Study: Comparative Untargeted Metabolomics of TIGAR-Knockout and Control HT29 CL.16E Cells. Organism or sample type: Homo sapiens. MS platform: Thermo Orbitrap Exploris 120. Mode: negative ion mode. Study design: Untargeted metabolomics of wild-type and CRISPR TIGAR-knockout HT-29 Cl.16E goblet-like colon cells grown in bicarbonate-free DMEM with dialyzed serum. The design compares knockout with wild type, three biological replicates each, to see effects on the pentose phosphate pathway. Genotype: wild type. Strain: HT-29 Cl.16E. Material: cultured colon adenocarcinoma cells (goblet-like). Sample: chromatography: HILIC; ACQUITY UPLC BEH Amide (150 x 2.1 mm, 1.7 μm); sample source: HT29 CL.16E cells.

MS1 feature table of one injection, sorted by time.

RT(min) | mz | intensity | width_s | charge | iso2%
3.53 | 96.9601 | 8.1e5 | 2 | - | -
3.53 | 382.0652 | 6.1e5 | 2 | - | -
3.53 | 225.0074 | 4.7e5 | 2 | - | -
3.53 | 223.0030 | 4.4e5 | 1 | - | -
3.53 | 252.9211 | 5.2e6 | 2 | - | -
3.53 | 648.3283 | 3.5e6 | 2 | 1 | 11
3.53 | 461.0803 | 3.3e6 | 2 | 1 | -
3.53 | 87.0451 | 2.8e6 | 2 | - | -
3.53 | 230.9731 | 2.2e6 | 1 | - | -
3.53 | 174.9778 | 1.9e6 | 2 | - | -
3.53 | 440.0530 | 1.8e6 | 2 | - | -
3.53 | 307.0242 | 1.8e6 | 2 | - | -
3.53 | 504.9657 | 1.4e6 | 2 | - | -
3.53 | 283.2643 | 1.2e6 | 10 | 1 | -
3.53 | 516.1306 | 6.6e5 | 2 | - | -
3.53 | 131.0350 | 6.6e5 | 2 | - | -
3.53 | 520.9400 | 6.5e5 | 2 | - | -
3.53 | 568.3622 | 6.2e5 | 3 | - | -
3.53 | 646.3124 | 6.0e5 | 2 | - | -
3.53 | 253.9212 | 5.8e5 | 2 | - | -
3.53 | 302.0553 | 4.9e5 | 2 | - | -
3.53 | 680.9509 | 4.5e5 | 1 | - | -
3.54 | 112.0517 | 2.3e6 | 4 | - | -
3.54 | 183.9675 | 1.7e6 | 2 | - | -
3.54 | 381.0698 | 1.0e6 | 2 | - | -
3.54 | 570.3780 | 6.1e5 | 2 | - | -
3.54 | 325.0349 | 6.0e5 | 2 | - | -
3.54 | 544.3062 | 4.6e5 | 3 | - | -
3.54 | 308.0559 | 5.0e6 | 5 | - | -
3.54 | 409.2356 | 4.8e6 | 3 | 1 | -
3.54 | 162.9579 | 4.5e6 | 4 | - | -
3.54 | 72.9931 | 1.7e6 | 5 | - | -
3.54 | 176.0564 | 1.2e6 | 2 | - | -
3.54 | 437.0533 | 1.1e6 | 2 | - | -
3.54 | 369.1773 | 5.6e5 | 1 | - | -
3.54 | 523.1810 | 5.0e5 | 1 | - | -
3.54 | 839.2038 | 4.5e5 | 1 | - | -
3.54 | 456.1384 | 4.3e5 | 1 | - | -
3.54 | 685.2008 | 1.5e6 | 3 | 1 | -
3.54 | 537.3311 | 8.2e5 | 3 | 1 | -
3.54 | 555.3135 | 5.8e5 | 3 | - | -
3.54 | 531.0973 | 4.3e5 | 1 | - | -
3.55 | 177.0404 | 1.3e6 | 1 | - | -
3.55 | 80.9652 | 6.0e5 | 11 | - | -
3.55 | 193.0354 | 1.7e6 | 6 | - | -
3.55 | 145.0254 | 1.2e6 | 1 | - | -
3.55 | 134.0472 | 1.1e6 | 2 | - | -
3.55 | 309.0593 | 5.1e5 | 5 | - | -
3.55 | 302.1359 | 5.1e5 | 2 | - | -
3.56 | 554.3100 | 2.2e6 | 4 | - | -
3.56 | 88.0040 | 9.5e5 | 1 | - | -
3.56 | 101.0356 | 9.5e5 | 2 | - | -
3.56 | 102.0197 | 1.2e6 | 2 | - | -
3.56 | 407.2200 | 9.1e5 | 4 | - | -
3.56 | 126.0197 | 8.7e5 | 5 | - | -
3.56 | 181.0289 | 8.1e5 | 2 | - | -
3.56 | 173.0819 | 5.2e5 | 2 | - | -
3.57 | 332.0923 | 3.2e6 | 2 | - | -
3.57 | 542.3464 | 2.0e6 | 3 | 1 | -
3.57 | 88.0040 | 1.8e6 | 2 | - | -
3.57 | 463.0961 | 7.3e5 | 4 | 1 | -
3.57 | 395.2563 | 7.2e5 | 3 | - | -
3.57 | 309.0431 | 4.7e5 | 2 | - | -
3.58 | 119.0170 | 4.2e6 | 6 | - | -
3.58 | 177.0405 | 2.6e6 | 3 | 1 | -
3.58 | 135.9451 | 2.5e6 | 2 | - | -
3.58 | 72.9931 | 2.0e6 | 2 | - | -
3.58 | 651.3600 | 4.8e5 | 5 | 1 | -
3.58 | 304.0247 | 4.5e5 | 2 | - | -
3.58 | 199.0724 | 2.5e6 | 2 | 1 | -
3.58 | 134.0472 | 1.7e6 | 2 | - | -
3.58 | 528.2946 | 1.2e6 | 3 | 1 | -
3.58 | 360.0850 | 9.8e5 | 3 | 1 | 47
3.58 | 291.0406 | 6.2e5 | 2 | - | -
3.58 | 258.1096 | 5.6e5 | 2 | - | -
3.58 | 381.2043 | 5.2e5 | 3 | - | -
3.58 | 110.0360 | 4.6e5 | 2 | - | -
3.59 | 183.0663 | 3.2e6 | 2 | 1 | -
3.59 | 275.0344 | 3.1e6 | 2 | 1 | 5
3.59 | 319.0242 | 2.7e6 | 2 | 1 | -
3.59 | 232.9832 | 8.5e5 | 2 | - | -
3.59 | 485.0748 | 1.4e6 | 1 | 1 | -
3.59 | 139.0262 | 8.3e5 | 2 | - | -
3.59 | 144.0667 | 5.2e5 | 3 | - | -
3.59 | 444.9915 | 4.9e5 | 1 | - | -
3.60 | 217.0830 | 2.1e6 | 2 | 1 | -
3.60 | 182.0320 | 1.3e6 | 2 | - | -
3.60 | 185.0221 | 1.2e6 | 2 | - | -
3.60 | 517.0646 | 7.2e5 | 1 | 1 | -
3.60 | 464.0802 | 6.0e5 | 2 | - | -
3.60 | 187.0724 | 5.5e5 | 2 | - | -
3.60 | 380.0360 | 5.1e5 | 2 | - | -
3.60 | 74.0247 | 4.5e6 | 2 | - | -
3.60 | 243.0809 | 2.6e6 | 2 | 1 | -
3.60 | 72.9931 | 2.4e6 | 1 | - | -
3.60 | 113.0357 | 2.0e6 | 2 | - | -
3.60 | 105.0193 | 1.3e6 | 2 | - | -
3.60 | 104.0353 | 1.2e6 | 2 | - | -
3.60 | 84.0455 | 1.1e6 | 2 | - | -
3.60 | 215.0561 | 7.2e5 | 2 | - | -
3.60 | 72.0455 | 6.4e5 | 2 | - | -
3.60 | 653.3757 | 6.3e5 | 6 | - | -
3.60 | 245.9712 | 5.7e5 | 2 | - | -
3.60 | 513.0867 | 5.4e5 | 2 | - | -
3.61 | 157.0254 | 2.8e6 | 2 | 1 | -
3.61 | 328.0454 | 9.9e5 | 2 | - | -
3.61 | 315.0812 | 4.7e5 | 2 | - | -
3.61 | 96.9774 | 4.8e5 | 9 | - | -
3.61 | 171.0663 | 4.5e5 | 9 | - | -
3.62 | 639.3962 | 3.7e6 | 2 | 1 | 7
3.62 | 134.0472 | 1.7e6 | 2 | - | -
3.62 | 682.4020 | 7.6e5 | 2 | 1 | -
3.63 | 190.0358 | 4.6e5 | 3 | - | -
3.63 | 162.9579 | 4.4e6 | 7 | - | -
3.63 | 117.0194 | 1.7e6 | 6 | - | -
3.63 | 166.0622 | 8.2e5 | 4 | - | -
3.64 | 72.0091 | 4.8e6 | 1 | - | -
3.64 | 185.0568 | 1.6e6 | 2 | - | -
3.64 | 279.0530 | 1.3e6 | 1 | - | -
3.64 | 114.9363 | 1.1e6 | 11 | - | -
3.64 | 313.0234 | 9.6e5 | 2 | - | -
3.64 | 251.0377 | 5.7e5 | 1 | - | -
3.64 | 215.0608 | 5.1e5 | 3 | - | -
3.64 | 89.0244 | 4.4e6 | 5 | - | -
3.64 | 229.0830 | 2.7e6 | 2 | 1 | -
3.64 | 286.0505 | 2.7e6 | 7 | 1 | -
3.64 | 152.9959 | 2.6e6 | 1 | - | -
3.64 | 88.0404 | 2.1e6 | 1 | - | -
3.64 | 377.0656 | 7.9e5 | 8 | - | -
3.64 | 308.0559 | 7.1e5 | 1 | - | -
3.64 | 675.3729 | 4.6e5 | 3 | - | -
3.64 | 130.9312 | 4.5e5 | 9 | - | -
3.65 | 369.1775 | 1.3e6 | 2 | - | -
3.65 | 194.9967 | 9.3e5 | 2 | - | -
3.65 | 132.8679 | 8.5e5 | 4 | - | -
3.65 | 239.0037 | 7.6e5 | 4 | - | -
3.65 | 176.9861 | 6.9e5 | 2 | - | -
3.65 | 96.9697 | 5.9e5 | 5 | - | -
3.65 | 237.0915 | 3.2e6 | 2 | - | -
3.65 | 123.9021 | 1.5e6 | 8 | - | -
3.65 | 657.0277 | 8.5e5 | 4 | - | -
3.65 | 375.1436 | 6.7e5 | 5 | - | -
3.65 | 298.0488 | 5.3e5 | 1 | - | -
3.65 | 376.0258 | 5.2e5 | 3 | - | -
3.66 | 210.0173 | 2.6e6 | 3 | - | -
3.66 | 382.9945 | 2.5e6 | 2 | - | -
3.66 | 260.0235 | 1.6e6 | 2 | - | -
3.66 | 351.0538 | 1.3e6 | 2 | - | -
3.66 | 200.0241 | 1.3e6 | 7 | - | -
3.66 | 295.0339 | 1.3e6 | 1 | - | -
3.66 | 217.0831 | 1.2e6 | 2 | - | -
3.66 | 150.0173 | 1.0e6 | 2 | - | -
3.66 | 203.0673 | 6.8e5 | 2 | - | -
3.66 | 500.0815 | 6.5e5 | 2 | - | -
3.66 | 393.1331 | 6.1e5 | 2 | - | -
3.66 | 397.0725 | 6.0e5 | 4 | - | -
3.66 | 311.1689 | 5.5e5 | 6 | - | -
3.66 | 227.9607 | 1.7e6 | 2 | - | -
3.66 | 132.0303 | 1.4e6 | 2 | - | -
3.66 | 491.1700 | 1.3e6 | 2 | - | -
3.66 | 248.9733 | 1.3e6 | 70 | - | -
3.66 | 129.0324 | 1.3e6 | 2 | - | -
3.66 | 257.0780 | 1.2e6 | 2 | - | -
3.66 | 201.0270 | 9.7e5 | 5 | - | -
3.66 | 145.0143 | 8.4e5 | 6 | - | -
3.66 | 82.0298 | 7.4e5 | 2 | - | -
3.66 | 346.1170 | 7.0e5 | 5 | - | -
3.66 | 125.9004 | 6.9e5 | 5 | - | -
3.66 | 342.0244 | 5.7e5 | 4 | - | -
3.66 | 84.0455 | 5.6e5 | 2 | - | -
3.66 | 209.9501 | 5.3e5 | 2 | - | -
3.66 | 582.0349 | 5.3e5 | 1 | 1 | -
3.66 | 125.8991 | 5.1e5 | 5 | - | -
3.66 | 399.0696 | 4.7e5 | 4 | - | -
3.66 | 386.9871 | 4.6e5 | 1 | - | -
3.66 | 473.9978 | 4.4e5 | 5 | - | -
3.66 | 112.0153 | 4.3e5 | 2 | - | -
3.67 | 76.9700 | 4.4e6 | 1 | - | -
3.67 | 135.9452 | 3.3e6 | 10 | - | -
3.67 | 203.0866 | 2.8e6 | 7 | - | -
3.67 | 118.0663 | 2.6e6 | 3 | - | -
3.67 | 454.9887 | 1.8e6 | 5 | 1 | 44
3.67 | 306.0832 | 1.1e6 | 2 | - | -
3.67 | 384.9909 | 1.0e6 | 2 | - | -
3.67 | 102.0197 | 9.3e5 | 2 | - | -
3.67 | 101.0357 | 7.8e5 | 7 | - | -
3.67 | 464.1704 | 5.2e5 | 2 | - | -
3.67 | 247.0937 | 5.1e5 | 2 | - | -
3.67 | 113.0245 | 4.6e5 | 3 | - | -
3.67 | 187.9910 | 4.6e5 | 2 | - | -
3.67 | 435.1439 | 4.6e5 | 2 | - | -
3.67 | 159.0412 | 4.5e5 | 2 | - | -
3.67 | 136.8632 | 4.4e5 | 4 | - | -
3.67 | 163.0594 | 4.0e6 | 6 | 1 | -
3.67 | 349.0567 | 4.0e6 | 2 | 1 | -
3.67 | 654.0292 | 2.9e6 | 4 | 1 | 59
3.67 | 365.0308 | 8.4e5 | 3 | - | -
3.67 | 185.9940 | 8.2e5 | 2 | - | -
3.67 | 168.9812 | 7.1e5 | 2 | - | -
3.67 | 472.0008 | 4.4e5 | 5 | - | -
